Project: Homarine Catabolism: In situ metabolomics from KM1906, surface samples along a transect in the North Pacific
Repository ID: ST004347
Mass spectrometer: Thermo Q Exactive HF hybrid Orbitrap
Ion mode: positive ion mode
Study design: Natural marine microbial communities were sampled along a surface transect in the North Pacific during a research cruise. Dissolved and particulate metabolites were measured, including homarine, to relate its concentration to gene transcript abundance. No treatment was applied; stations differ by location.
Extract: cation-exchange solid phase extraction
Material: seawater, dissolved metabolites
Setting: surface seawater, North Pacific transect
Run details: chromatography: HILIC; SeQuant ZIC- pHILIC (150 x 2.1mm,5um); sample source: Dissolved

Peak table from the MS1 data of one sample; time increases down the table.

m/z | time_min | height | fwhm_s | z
486.859 | 14.47 | 4.0e4 | 20 | -
176.962 | 14.47 | 2.4e4 | 29 | -
721.802 | 14.47 | 2.1e4 | 15 | -
153.957 | 14.47 | 2.1e4 | 11 | -
120.957 | 14.47 | 1.7e4 | 16 | -
717.908 | 14.49 | 5.9e4 | 15 | -
292.942 | 14.49 | 5.6e4 | 22 | -
366.909 | 14.49 | 4.8e4 | 18 | -
254.973 | 14.49 | 2.3e4 | 18 | -
719.905 | 14.49 | 1.9e4 | 13 | -
325.999 | 14.49 | 1.8e4 | 16 | -
411.056 | 14.49 | 1.7e4 | 69 | -
601.853 | 14.51 | 3.5e4 | 17 | -
695.915 | 14.51 | 1.7e4 | 9 | -
481.903 | 14.52 | 4.8e4 | 17 | -
832.901 | 14.52 | 2.4e4 | 13 | -
575.977 | 14.52 | 2.2e4 | 10 | -
88.087 | 14.52 | 1.8e4 | 38 | -
356.280 | 14.52 | 1.7e4 | 12 | -
211.005 | 14.52 | 1.7e4 | 15 | -
227.532 | 14.52 | 1.7e4 | 9 | -
478.010 | 14.54 | 1.2e5 | 11 | -
596.897 | 14.54 | 3.7e4 | 15 | -
250.017 | 14.55 | 4.1e4 | 12 | -
594.999 | 14.55 | 3.1e4 | 11 | -
445.948 | 14.55 | 2.9e4 | 16 | -
480.006 | 14.55 | 2.3e4 | 12 | -
365.011 | 14.55 | 1.9e4 | 7 | -
712.953 | 14.57 | 1.1e5 | 12 | 1
707.997 | 14.57 | 9.7e4 | 9 | 1
230.995 | 14.57 | 9.5e4 | 14 | -
827.946 | 14.57 | 4.4e4 | 11 | -
135.024 | 14.57 | 3.6e4 | 11 | -
822.991 | 14.57 | 3.0e4 | 9 | -
465.925 | 14.57 | 2.8e4 | 16 | -
675.936 | 14.57 | 2.3e4 | 16 | -
440.993 | 14.57 | 2.1e4 | 14 | -
235.950 | 14.58 | 7.4e4 | 20 | -
369.967 | 14.58 | 2.2e4 | 14 | -
241.003 | 14.58 | 2.0e4 | 43 | -
